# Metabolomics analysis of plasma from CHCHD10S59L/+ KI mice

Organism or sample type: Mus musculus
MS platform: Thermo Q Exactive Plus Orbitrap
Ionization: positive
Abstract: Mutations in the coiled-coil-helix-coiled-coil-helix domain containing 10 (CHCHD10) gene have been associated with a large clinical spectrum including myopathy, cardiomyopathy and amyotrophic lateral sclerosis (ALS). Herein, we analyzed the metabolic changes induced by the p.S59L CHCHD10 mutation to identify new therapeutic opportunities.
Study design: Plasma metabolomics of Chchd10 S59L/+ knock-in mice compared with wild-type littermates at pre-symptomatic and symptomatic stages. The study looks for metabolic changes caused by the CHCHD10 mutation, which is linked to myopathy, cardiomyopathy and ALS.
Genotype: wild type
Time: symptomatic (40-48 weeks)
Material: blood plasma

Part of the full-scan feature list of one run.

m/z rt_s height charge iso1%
369.137 72 7.3e5 - -
294.207 72 6.5e5 - -
224.165 73 2.0e6 - -
238.100 73 1.7e6 - -
408.385 73 1.7e6 - -
369.183 73 1.3e6 - -
180.175 73 1.3e6 - -
425.383 73 9.4e5 - -
368.353 73 7.5e5 - -
99.081 73 7.2e5 - -
404.353 73 7.1e5 - -
231.160 73 6.7e5 - -
341.212 73 6.4e5 - -
250.145 73 5.6e5 - -
368.317 73 2.0e6 - -
331.191 73 1.5e6 - -
593.600 73 1.3e6 - -
591.584 73 1.1e6 - -
107.050 73 1.1e6 - -
408.310 73 1.0e6 - -
378.267 73 1.7e6 - -
191.180 73 1.7e6 - -
315.196 73 1.5e6 - -
519.316 73 1.4e6 - -
237.186 73 1.1e6 - -
326.342 73 1.1e6 - -
311.187 73 9.3e5 - -
282.654 73 8.6e5 - -
237.149 73 8.4e5 - -
548.541 73 7.8e5 - -
80.050 73 7.6e5 - -
282.898 73 7.5e5 - -
100.076 73 1.7e6 - -
167.143 73 1.7e6 - -
71.086 73 1.7e6 - -
368.244 73 1.5e6 - -
299.201 73 1.5e6 - -
216.160 73 1.4e6 - -
399.327 73 1.3e6 - -
86.061 73 1.2e6 - -
335.295 73 1.1e6 - -
334.311 73 1.0e6 - -
289.180 73 1.0e6 - -
366.338 73 9.3e5 - -
382.333 73 9.0e5 - -
85.102 73 7.9e5 - -
359.223 73 7.4e5 - -
59.037 74 1.9e6 - -
611.538 74 1.9e6 - -
307.191 74 1.6e6 - -
422.364 74 1.5e6 - -
249.170 74 1.4e6 - -
517.282 74 1.2e6 - -
325.202 74 1.2e6 - -
432.239 74 1.1e6 - -
535.521 74 1.1e6 - -
182.163 74 9.1e5 - -
420.348 74 8.7e5 - -
373.202 74 8.2e5 - -
351.254 74 1.8e6 - -
350.306 74 1.3e6 - -
451.391 74 1.3e6 - -
452.375 74 1.2e6 - -
415.322 74 1.1e6 - -
438.359 74 1.1e6 - -
238.217 74 1.1e6 - -
380.317 74 9.7e5 - -
417.338 74 8.5e5 - -
171.158 74 7.4e5 - -
205.196 74 7.2e5 - -
177.164 74 2.0e6 - -
79.055 74 1.4e6 - -
119.069 74 1.4e6 - -
347.186 74 1.2e6 - -
227.220 74 1.1e6 - -
319.300 74 1.0e6 - -
112.076 74 8.7e5 - -
357.207 74 8.6e5 - -
325.250 74 8.1e5 - -
408.239 74 7.1e5 - -
70.695 74 6.2e5 - -
71.086 74 1.9e6 - -
312.290 74 1.5e6 - -
511.521 74 1.3e6 - -
255.159 74 9.8e5 - -
108.090 74 9.1e5 - -
192.139 74 8.6e5 - -
152.107 75 1.4e6 - -
211.133 75 1.2e6 - -
195.175 75 1.1e6 - -
369.265 75 1.0e6 - -
111.117 75 1.0e6 - -
326.270 75 1.0e6 - -
72.285 75 9.8e5 - -
179.107 75 8.6e5 - -
348.291 75 6.9e5 - -
366.301 75 1.4e6 - -
310.275 75 1.8e6 - -
342.265 75 1.6e6 - -
384.239 75 1.3e6 - -
69.069 75 1.2e6 - -
322.275 75 1.0e6 - -
72.045 76 1.2e6 - -
219.211 76 1.2e6 - -
682.445 76 7.5e5 - -
141.128 76 1.9e6 - -
415.143 76 1.5e6 - -
225.197 76 1.4e6 - -
239.201 76 1.3e6 - -
158.154 76 1.2e6 - -
593.527 76 1.2e6 - -
254.076 76 1.2e6 - -
350.328 76 1.1e6 - -
209.055 76 1.1e6 - -
300.255 76 9.6e5 - -
352.249 76 9.2e5 - -
518.324 76 8.0e5 - -
269.176 76 5.8e5 - -
146.060 76 2.1e6 - -
378.162 76 1.3e6 - -
338.270 76 1.3e6 - -
179.180 76 1.2e6 - -
300.290 76 1.2e6 - -
387.182 76 9.8e5 - -
354.312 76 9.4e5 - -
373.202 76 7.8e5 - -
225.222 76 7.4e5 - -
370.260 76 7.1e5 - -
265.217 76 2.0e6 - -
224.084 76 1.5e6 - -
224.202 76 1.3e6 - -
613.493 76 1.2e6 - -
437.413 76 1.1e6 - -
327.302 76 1.0e6 - -
386.255 76 9.5e5 - -
308.259 76 9.2e5 - -
249.149 76 8.1e5 - -
235.206 76 7.7e5 - -
306.243 76 7.5e5 - -
421.307 76 6.6e5 - -
159.117 77 1.6e6 - -
125.016 77 1.4e6 - -
189.164 77 1.0e6 - -
605.490 77 9.6e5 - -
266.095 77 6.1e5 - -
253.217 77 1.6e6 - -
247.206 77 1.4e6 - -
266.249 77 1.3e6 - -
377.327 77 1.3e6 - -
400.234 77 1.3e6 - -
316.226 77 1.1e6 - -
271.228 77 1.0e6 - -
221.191 77 9.7e5 - -
291.254 77 9.2e5 - -
174.077 77 7.3e5 - -
290.160 77 6.9e5 - -
127.013 77 5.6e5 - -
323.186 77 5.0e5 - -
424.234 77 9.6e5 - -
607.506 77 9.0e5 - -
217.196 77 8.8e5 - -
421.226 77 7.5e5 - -
265.244 77 6.8e5 - -
368.281 77 6.6e5 - -
364.251 77 6.1e5 - -
237.186 77 2.0e6 - -
324.254 77 1.0e6 - -
367.213 77 9.9e5 - -
219.175 77 8.3e5 - -
403.216 77 7.8e5 - -
253.144 77 7.1e5 - -
407.292 77 7.1e5 - -
350.270 77 5.7e5 - -
255.208 78 1.6e6 - -
214.156 78 1.5e6 - -
109.065 78 1.4e6 - -
272.259 78 1.4e6 - -
354.302 78 1.3e6 - -
308.243 78 1.1e6 - -
166.087 78 1.1e6 - -
362.167 78 9.1e5 - -
225.186 78 7.3e5 - -
236.201 78 7.2e5 - -
258.207 78 6.9e5 - -
319.228 78 6.6e5 - -
316.277 78 6.5e5 - -
368.265 78 6.1e5 - -
542.391 78 5.5e5 - -
183.175 78 1.5e6 - -
217.155 78 1.1e6 - -
268.191 78 1.1e6 - -
307.239 78 1.1e6 - -
144.983 78 1.1e6 - -
324.135 78 1.0e6 - -
270.207 78 7.5e5 - -
172.170 78 7.5e5 - -
121.065 78 7.4e5 - -
426.308 78 6.1e5 - -
64.726 78 6.1e5 - -
247.133 78 5.0e5 - -
191.063 78 4.9e5 - -
268.264 78 2.1e6 1 30
99.081 78 1.5e6 - -
207.175 78 1.2e6 - -
380.339 78 1.1e6 - -
623.501 78 1.0e6 - -
328.286 78 1.0e6 - -
274.181 78 1.0e6 - -
354.265 78 9.9e5 - -
405.192 78 9.3e5 - -
537.427 78 8.4e5 - -
371.187 78 7.9e5 - -
289.181 78 7.7e5 - -
106.074 78 7.4e5 - -
134.105 78 7.1e5 - -
272.223 78 6.7e5 - -
333.224 78 6.0e5 - -
484.350 78 5.7e5 - -
194.155 78 5.7e5 - -
252.233 78 5.4e5 - -
222.186 78 5.2e5 - -
200.128 78 4.7e5 - -
267.197 78 4.4e5 - -
250.179 79 1.7e6 - -
280.228 79 1.7e6 - -
285.124 79 1.5e6 - -
249.222 79 1.2e6 - -
329.187 79 8.9e5 - -
421.380 79 8.0e5 - -
113.097 79 8.0e5 - -
101.060 79 7.3e5 - -
230.184 79 6.8e5 - -
131.090 79 5.8e5 - -
97.065 79 1.8e6 - -
96.090 79 1.5e6 - -
342.229 79 1.5e6 - -
336.252 79 1.5e6 - -
256.191 79 1.5e6 - -
407.174 79 1.4e6 - -
129.092 79 1.2e6 - -
127.112 79 1.2e6 - -
169.086 79 1.2e6 - -
213.197 79 1.1e6 - -
115.076 79 1.1e6 - -
452.396 79 1.0e6 - -
511.412 79 1.0e6 - -
316.138 79 1.0e6 - -
273.255 79 8.9e5 - -
205.159 79 7.8e5 - -
423.396 79 7.2e5 - -
353.281 79 6.6e5 - -
146.981 79 5.8e5 - -
343.264 79 5.2e5 - -
213.149 79 4.1e5 - -
223.170 79 1.8e6 - -
284.223 79 1.5e6 - -
344.244 79 1.5e6 - -
169.159 79 8.2e5 - -
325.221 79 7.8e5 - -
690.553 79 7.8e5 - -
350.232 79 7.6e5 - -
273.186 79 6.9e5 - -
127.076 79 5.9e5 - -
224.093 79 5.8e5 - -
163.076 79 4.6e5 - -
242.176 79 1.7e6 - -
279.171 79 1.1e6 - -
280.092 79 9.8e5 - -
375.184 79 7.7e5 - -
403.177 79 5.2e5 - -
309.218 79 4.7e5 - -
362.234 79 3.9e5 - -
205.087 79 3.8e5 - -
359.328 80 1.4e6 - -
266.212 80 1.3e6 - -
142.159 80 1.2e6 - -
237.124 80 1.1e6 - -
290.176 80 1.1e6 - -
274.217 80 9.4e5 - -
182.986 80 9.3e5 - -
253.082 80 8.8e5 - -
304.177 80 8.2e5 - -
377.163 80 8.2e5 - -
254.176 80 7.9e5 - -
348.216 80 7.5e5 - -
178.100 80 6.9e5 - -
238.181 80 6.5e5 - -
141.959 80 6.5e5 - -
540.236 80 6.4e5 - -
322.239 80 6.2e5 - -
237.149 80 5.5e5 - -
252.197 80 5.1e5 - -
298.202 80 4.7e5 - -
225.113 80 4.1e5 - -
280.192 80 4.1e5 - -
208.170 80 1.2e6 - -
338.171 80 7.9e5 - -
470.334 80 7.1e5 - -
205.123 80 5.1e5 - -
424.365 80 1.8e6 - -
252.089 80 1.6e6 - -
177.047 80 7.1e5 - -
528.376 80 5.8e5 - -
193.086 80 5.2e5 - -
236.084 80 4.5e5 - -
145.076 80 1.4e6 - -
222.150 80 1.1e6 - -
451.391 80 9.4e5 - -
201.149 80 8.6e5 - -
229.144 80 8.2e5 - -
74.097 80 7.9e5 - -
265.065 80 7.6e5 - -
256.155 80 7.2e5 - -
166.123 80 6.9e5 - -
223.989 80 5.9e5 - -
81.034 80 4.2e5 - -
130.123 80 4.2e5 - -
249.186 80 3.9e5 - -
139.988 80 3.9e5 - -
402.250 80 3.7e5 - -
138.128 81 2.0e6 - -
183.150 81 2.0e6 - -
233.075 81 1.9e6 - -
201.106 81 1.6e6 - -
499.376 81 1.1e6 - -
183.102 81 8.8e5 - -
223.134 81 8.6e5 - -
230.176 81 8.6e5 - -
453.407 81 6.9e5 - -
298.166 81 6.8e5 - -
173.097 81 6.8e5 - -
277.192 81 6.7e5 - -
205.042 81 6.7e5 - -
412.292 81 6.3e5 - -
507.330 81 6.0e5 - -
151.076 81 5.7e5 - -
280.155 81 5.5e5 - -
136.076 81 5.5e5 - -
339.102 81 5.5e5 - -
264.160 81 5.3e5 - -
129.070 81 5.3e5 - -
185.165 81 4.9e5 - -
700.574 81 4.9e5 - -
132.066 81 4.3e5 - -
266.176 81 4.1e5 - -
190.123 81 3.7e5 - -
209.118 81 1.8e6 - -
214.144 81 1.7e6 - -
185.118 81 1.1e6 - -
433.380 81 1.0e6 - -
301.119 81 9.7e5 - -
240.160 81 9.1e5 - -
483.381 81 7.3e5 - -
353.317 81 6.5e5 - -
221.118 81 6.1e5 - -
250.142 81 5.7e5 - -
252.160 81 5.7e5 - -
177.092 81 4.8e5 - -
122.105 81 4.3e5 - -
437.375 81 1.9e6 - -
187.133 81 1.3e6 - -
467.386 81 1.3e6 - -
238.144 81 8.0e5 - -
227.128 81 7.2e5 - -
242.139 81 5.9e5 - -
461.373 81 4.9e5 - -
131.090 81 4.3e5 - -
180.139 81 1.2e6 - -
224.165 81 1.0e6 - -
203.128 81 1.0e6 - -
321.218 81 8.8e5 - -
85.029 81 7.1e5 - -
199.133 81 6.9e5 - -
242.076 81 6.1e5 - -
192.139 81 5.4e5 - -
164.144 81 5.3e5 - -
738.532 81 5.3e5 - -
366.228 81 3.9e5 - -
152.144 82 2.0e6 - -
496.422 82 7.8e5 - -
234.147 82 7.5e5 - -
258.171 82 7.1e5 - -
465.370 82 1.3e6 - -
425.375 82 1.1e6 - -
217.192 82 7.3e5 - -
133.086 82 6.0e5 - -
447.359 82 4.0e5 - -
191.107 82 2.1e6 - -
151.097 82 1.6e6 - -
468.390 82 1.2e6 - -
89.060 82 9.3e5 - -
409.344 82 8.1e5 - -
281.096 82 5.6e5 - -
454.373 82 4.8e5 - -
644.478 83 1.8e6 - -
760.563 83 1.2e6 2 56
65.039 83 1.1e6 - -
718.530 83 1.1e6 - -
80.050 83 1.0e6 - -
330.247 83 8.8e5 - -
